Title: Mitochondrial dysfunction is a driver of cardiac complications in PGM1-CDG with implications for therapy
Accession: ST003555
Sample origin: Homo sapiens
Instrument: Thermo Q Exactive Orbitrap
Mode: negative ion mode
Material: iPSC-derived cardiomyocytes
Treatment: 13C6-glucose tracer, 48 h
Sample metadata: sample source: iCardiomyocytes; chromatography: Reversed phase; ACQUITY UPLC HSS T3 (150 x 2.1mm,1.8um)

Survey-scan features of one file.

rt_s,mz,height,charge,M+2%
1516,195.139,5.4e5,-,-
1517,340.212,6.7e6,1,-
1517,160.106,6.0e5,-,-
1518,295.154,5.6e5,-,-
1519,143.108,1.2e7,1,-
1519,209.106,1.1e6,-,-
1519,182.119,4.9e5,-,-
1520,372.202,5.6e5,-,-
1520,328.248,5.9e5,-,-
1521,296.186,1.2e7,1,-
1521,151.076,6.2e5,-,-
1522,297.218,1.8e6,-,-
1522,301.213,1.6e6,1,-
1522,207.150,1.5e6,1,-
1522,264.160,8.7e5,-,-
1522,293.187,5.6e5,-,-
1522,288.181,5.7e6,-,-
1522,119.035,5.5e6,-,-
1522,98.061,4.7e6,-,-
1522,241.192,1.3e6,-,-
1522,219.143,6.9e5,-,-
1523,411.322,1.0e6,1,-
1523,425.338,1.4e7,1,3
1523,226.181,2.1e6,1,-
1523,303.192,1.7e6,-,-
1523,312.127,1.5e6,1,-
1525,536.371,7.5e5,1,-
1525,154.124,9.8e5,-,-
1525,521.360,7.2e5,-,-
1526,322.163,3.6e6,1,-
1526,481.328,3.2e6,1,-
1526,184.171,1.9e6,1,-
1526,489.295,7.0e5,-,-
1526,503.310,6.9e5,1,-
1526,537.355,6.7e5,-,-
1526,606.486,5.1e5,-,-
1527,467.313,2.5e6,1,-
1527,399.286,8.4e5,1,-
1527,236.202,5.8e5,-,-
1527,240.167,8.2e5,-,-
1527,469.328,7.6e5,1,-
1527,451.318,5.1e5,-,-
1527,253.144,5.1e5,-,-
1528,266.176,7.8e6,1,-
1528,257.187,4.0e6,1,-
1528,413.302,1.8e6,1,-
1528,498.355,1.8e6,1,-
1528,171.150,1.4e6,-,-
1528,484.339,9.9e5,-,-
1528,85.030,8.5e5,-,-
1528,210.114,5.5e5,-,-
1529,317.207,2.2e6,1,-
1529,289.184,8.7e5,-,-
1529,385.306,1.1e6,1,-
1530,268.191,4.2e6,1,-
1530,233.118,9.3e5,-,-
1530,280.155,7.5e5,-,-
1532,526.395,5.0e5,-,-
1533,523.376,3.9e6,1,-
1533,350.233,1.2e6,1,-
1533,325.212,1.1e6,1,-
1533,284.132,1.1e6,-,-
1533,524.407,9.5e5,1,-
1533,266.212,5.4e5,-,-
1534,344.243,9.8e6,1,-
1534,525.391,1.7e6,-,-
1534,343.259,1.3e7,1,2
1534,284.223,7.2e6,1,-
1534,142.124,6.6e6,1,-
1534,509.360,3.1e6,1,-
1534,139.076,2.0e6,-,-
1534,318.183,9.0e5,-,-
1535,73.030,4.1e6,-,-
1535,283.239,3.4e6,1,-
1535,127.001,1.7e6,-,-
1535,370.223,9.4e5,-,-
1535,510.392,8.2e5,1,-
1535,222.113,7.5e5,-,-
1535,319.215,6.2e5,-,-
1535,198.150,2.8e6,-,-
1535,511.376,1.3e6,1,-
1535,320.199,4.9e5,-,-
1537,337.285,1.1e6,-,-
1537,194.119,5.6e5,-,-
1537,342.300,1.3e7,1,-
1538,339.228,1.9e6,1,-
1539,236.129,7.0e5,-,-
1540,211.134,1.0e7,1,-
1541,145.087,1.7e6,-,-
1543,73.030,3.7e6,-,-
1543,183.139,1.8e6,1,-
1543,282.171,2.5e6,1,-
1543,201.150,1.3e6,-,-
1544,302.197,1.9e6,-,-
1545,338.196,8.1e5,-,-
1545,328.285,1.2e7,1,-
1545,193.123,6.0e5,-,-
1546,242.212,6.6e5,-,-
1547,196.171,1.2e6,-,-
1547,240.124,5.4e5,-,-
1547,315.180,5.1e5,-,-
1548,142.020,1.1e6,-,-
1549,73.030,3.5e6,-,-
1549,223.020,1.8e6,-,-
1549,327.228,2.2e6,-,-
1549,286.202,1.8e6,1,-
1549,381.239,5.1e5,-,-
1549,351.228,4.9e5,-,-
1550,371.254,2.5e6,1,-
1550,262.144,6.5e5,-,-
1552,298.165,1.5e6,-,-
1552,312.217,2.8e6,1,-
1553,242.176,1.5e7,1,-
1553,469.328,4.8e5,-,-
1553,252.197,1.8e6,1,-
1553,292.155,1.6e6,1,-
1553,265.200,6.2e5,-,-
1554,73.030,3.3e6,-,-
1554,251.213,1.6e6,1,-
1554,357.238,1.5e6,1,-
1554,354.191,1.4e6,1,-
1554,415.317,7.8e5,-,-
1554,155.108,5.0e5,-,-
1554,359.254,2.5e6,1,-
1555,171.122,8.4e5,-,-
1555,526.386,5.0e5,-,-
1556,214.145,1.4e6,-,-
1556,102.056,3.0e6,-,-
1556,298.274,1.3e6,1,-
1556,308.186,1.2e6,1,-
1557,239.059,3.5e6,1,11
1557,264.196,3.6e6,-,-
1557,325.201,1.2e6,1,-
1557,240.059,5.4e5,-,-
1558,228.160,7.4e6,1,-
1558,329.244,3.4e6,1,-
1558,223.028,9.2e5,-,-
1558,310.202,1.1e7,1,-
1558,252.160,1.2e6,-,-
1559,192.139,3.9e6,1,-
1559,327.264,7.6e5,-,-
1560,240.197,7.3e5,-,-
1560,316.212,1.5e6,1,-
1560,335.233,1.1e6,1,-
1560,282.226,6.9e5,-,-
1560,293.223,6.2e5,-,-
1561,328.212,4.8e6,1,-
1561,186.150,1.1e6,-,-
1562,281.223,4.1e6,-,-
1562,242.212,8.2e5,-,-
1564,334.249,7.2e6,1,-
1564,208.134,6.1e6,1,-
1564,292.191,3.2e6,1,-
1564,561.403,7.8e5,-,-
1564,267.207,7.6e5,-,-
1564,299.186,1.1e6,-,-
1564,384.238,6.7e5,-,-
1564,281.186,6.0e5,-,-
1565,401.338,1.1e6,1,-
1565,181.123,1.0e6,-,-
1565,243.160,8.4e5,-,-
1565,366.300,5.6e5,-,-
1567,214.181,1.7e6,-,-
1568,354.227,7.0e6,1,-
1568,322.201,9.6e5,-,-
1568,187.134,8.0e5,-,-
1568,299.197,5.2e5,-,-
1570,223.083,6.7e5,-,-
1571,283.103,2.8e6,1,-
1571,241.156,8.4e5,-,-
1571,393.348,7.9e5,1,-
1571,352.248,5.6e5,-,-
1571,345.275,1.5e6,-,-
1571,296.132,1.2e6,-,-
1571,368.316,7.9e5,1,-
1573,365.244,2.6e6,1,-
1573,224.075,7.6e5,-,-
1573,303.228,6.4e5,-,-
1574,395.255,9.1e5,1,-
1575,326.233,1.4e7,1,-
1575,116.929,9.4e6,-,-
1575,100.077,8.8e5,-,-
1575,493.365,6.6e5,-,-
1576,140.108,2.6e6,-,-
1576,224.129,1.5e6,-,-
1576,302.189,4.8e5,-,-
1576,266.212,6.0e6,1,-
1576,142.124,5.5e6,1,-
1576,194.155,1.1e6,-,-
1577,256.192,2.2e6,1,-
1577,279.207,1.7e6,1,-
1577,324.178,1.1e6,-,-
1577,355.223,8.2e5,-,-
1577,509.396,5.2e5,-,-
1577,283.210,2.3e6,-,-
1577,318.228,7.7e5,-,-
1577,369.275,7.1e5,-,-
1578,383.254,5.2e6,1,-
1578,323.233,3.0e6,1,-
1578,416.021,2.4e6,1,-
1578,250.145,1.5e6,-,-
1578,372.202,6.5e5,-,-
1579,236.105,2.3e6,1,-
1579,221.154,1.6e6,-,-
1579,315.192,1.0e6,-,-
1579,223.145,9.3e5,-,-
1579,220.146,8.1e5,-,-
1579,375.178,5.8e5,-,-
1579,520.328,4.8e5,-,-
1580,311.233,8.3e5,-,-
1580,326.196,1.6e6,-,-
1581,372.238,1.7e6,1,-
1581,250.181,1.4e6,-,-
1581,239.165,8.1e5,-,-
1581,255.179,6.6e5,-,-
1583,174.113,6.2e5,-,-
1584,363.228,1.1e6,1,-
1584,309.170,8.3e5,-,-
1584,312.290,8.5e6,1,-
1584,309.218,1.4e6,-,-
1584,315.228,9.5e5,-,-
1585,369.239,3.3e6,1,-
1585,319.215,1.0e6,-,-
1585,309.254,4.8e5,-,-
1586,283.239,4.2e6,1,-
1588,239.129,4.0e6,1,-
1588,395.327,1.3e6,1,-
1588,262.181,1.3e6,1,-
1588,427.281,9.1e5,-,-
1588,195.139,7.6e5,-,-
1590,240.197,6.9e5,-,-
1590,169.012,5.2e5,-,-
1590,254.212,5.0e5,-,-
1590,385.306,1.1e6,1,-
1590,377.244,5.0e5,-,-
1591,566.454,8.4e5,1,-
1591,371.254,1.3e6,1,-
1591,375.278,1.0e6,1,37
1591,412.270,7.5e5,-,-
1591,407.255,5.6e5,-,-
1592,339.301,7.7e6,1,-
1592,278.176,2.7e6,1,-
1592,401.338,1.3e6,1,-
1592,198.113,1.0e6,-,-
1592,238.217,8.3e5,-,-
1592,227.176,3.5e6,1,-
1592,183.187,3.0e6,-,-
1592,181.171,6.6e5,-,-
1594,496.339,1.2e6,1,-
1594,340.212,6.2e6,1,-
1594,329.207,1.6e6,1,-
1594,509.360,1.2e6,1,-
1594,234.150,1.1e6,-,-
1594,318.183,1.0e6,-,-
1594,305.163,5.4e5,-,-
1595,342.227,1.6e7,1,2
1595,269.187,9.1e6,1,-
1595,199.145,9.1e6,1,-
1595,345.246,1.2e6,-,-
1595,241.192,6.6e5,-,-
1595,316.168,5.6e5,-,-
1595,216.160,2.7e6,1,-
1595,236.129,2.2e6,1,-
1595,282.199,5.1e5,-,-
1596,366.228,5.7e5,-,-
1596,167.108,5.0e5,-,-
1597,325.201,1.8e6,1,-
1597,356.243,9.0e5,-,-
1597,236.165,8.9e5,-,-
1597,435.248,4.9e5,-,-
1598,316.248,2.1e6,1,-
1598,320.222,1.2e6,-,-
1598,256.228,1.1e6,-,-
1598,436.281,7.1e5,-,-
1599,276.160,1.0e7,1,-
1599,702.517,2.1e6,1,-
1599,347.233,6.3e5,-,-
1599,697.538,3.2e6,1,11
1599,575.418,3.0e6,1,-
1599,625.433,5.0e5,-,-
1600,480.217,1.2e6,1,-
1600,384.241,1.0e6,-,-
1600,629.465,7.9e5,1,-
1600,294.170,2.2e6,-,-
1600,259.137,9.7e5,-,-
1600,393.275,7.0e5,-,-
1601,494.396,4.7e5,-,-
1602,169.048,1.1e6,-,-
1602,319.202,5.9e5,-,-
1603,384.242,8.5e5,-,-
1603,373.270,1.2e6,1,-
1603,302.189,6.5e5,-,-
1604,326.233,1.1e7,-,-
1604,266.212,8.1e6,1,-
1604,300.217,2.3e6,1,-
1604,423.322,6.1e5,-,-
1605,409.270,8.5e5,-,-
1606,327.228,1.4e6,-,-
1606,281.223,1.3e7,1,-
1606,256.191,3.0e6,1,-
1606,327.236,2.0e6,-,-
1607,306.207,7.6e6,1,-
1607,508.376,5.9e5,1,-
1607,356.207,2.1e6,-,-
1607,200.165,1.4e6,-,-
1607,317.199,1.0e6,-,-
1607,343.303,1.0e6,-,-
1607,380.243,6.6e5,-,-
1608,312.290,1.2e7,1,-
1608,212.165,1.1e7,1,-
1608,128.108,2.7e6,1,-
1608,379.223,5.1e5,-,-
1609,358.222,3.0e6,1,-
1609,342.300,5.2e6,-,-
1609,374.217,8.7e5,-,-
1610,313.213,4.5e6,1,-
1610,260.186,1.0e6,-,-
1610,257.187,7.5e5,-,-
1610,227.165,5.3e5,-,-
1611,373.233,8.0e5,-,-
1611,525.355,5.4e5,-,-
1613,295.238,1.1e6,-,-
1613,115.076,1.8e6,-,-
1614,301.205,8.9e5,-,-
1614,495.344,5.0e5,-,-
1614,453.369,9.7e6,1,-
1614,393.348,6.7e6,1,-
1614,395.291,4.4e6,1,-
1614,314.197,1.3e6,1,-
1614,429.325,5.7e5,-,-
1615,100.934,8.4e6,-,-
1615,325.249,3.8e6,1,-
1615,290.197,3.2e6,-,-
1615,357.275,1.2e6,1,-
1617,397.307,2.2e6,1,-
1617,337.285,2.0e6,1,-
1617,414.305,8.4e5,-,-
1617,275.186,1.8e6,1,-
1617,125.097,1.3e6,-,-
1617,265.180,1.3e6,-,-
1617,172.134,4.7e5,-,-
1619,368.258,1.6e6,-,-
1619,636.459,7.4e5,-,-
1619,652.491,5.3e5,-,-
1620,128.108,2.8e6,-,-
1620,467.185,2.6e6,1,-
1620,716.532,9.3e5,1,-
1620,650.475,7.6e5,1,-
1620,463.248,6.2e5,-,-
1620,666.469,5.8e5,1,-
1620,578.418,5.6e5,-,-
1621,735.526,8.1e6,1,10
1621,757.508,1.0e6,1,-
1621,449.263,4.2e6,1,-
1621,310.221,8.2e5,-,-
1622,369.239,2.8e6,1,-
1622,594.413,7.9e5,-,-
1622,677.485,1.4e6,1,-
1622,717.515,1.0e6,1,-
1622,332.270,8.0e5,-,-
1623,309.218,3.9e6,-,-
1623,367.272,1.4e6,-,-
1623,293.186,1.8e6,-,-
1623,315.228,1.4e6,1,-
1624,413.301,3.4e6,-,-
1624,439.354,8.5e5,-,-
1624,663.469,6.6e5,1,-
1625,157.123,1.6e7,1,-
1625,245.187,7.4e6,1,-
1625,293.223,9.4e5,-,-
1625,285.218,7.9e5,-,-
1625,395.327,5.8e5,-,-
1626,295.202,5.3e6,1,-
1626,263.212,2.3e6,1,-
1626,355.223,9.1e5,-,-
1626,480.344,2.3e6,1,-
1627,296.186,3.0e6,-,-
1627,169.087,9.1e5,-,-
1627,220.134,8.6e5,-,-
1627,367.272,8.3e5,-,-
1627,394.259,7.1e5,-,-
1628,305.207,2.0e6,-,-
1628,399.286,1.3e6,1,-
1628,252.197,1.1e6,-,-
1628,648.459,5.0e5,-,-
1629,278.175,7.6e6,1,-
1629,237.137,2.5e6,1,-
1629,339.264,5.8e5,-,-
1629,386.254,1.8e6,1,-
1629,366.300,1.1e6,1,-
1630,212.202,7.7e5,-,-
1631,75.009,3.2e6,-,-
1631,186.150,1.1e6,-,-
1631,168.103,6.6e5,-,-
1632,349.248,1.3e7,1,-
1632,385.226,6.3e5,-,-
1632,334.238,6.8e6,1,-
1632,354.227,4.8e6,1,-
1632,653.620,1.7e6,1,-
1632,386.327,9.6e5,1,-
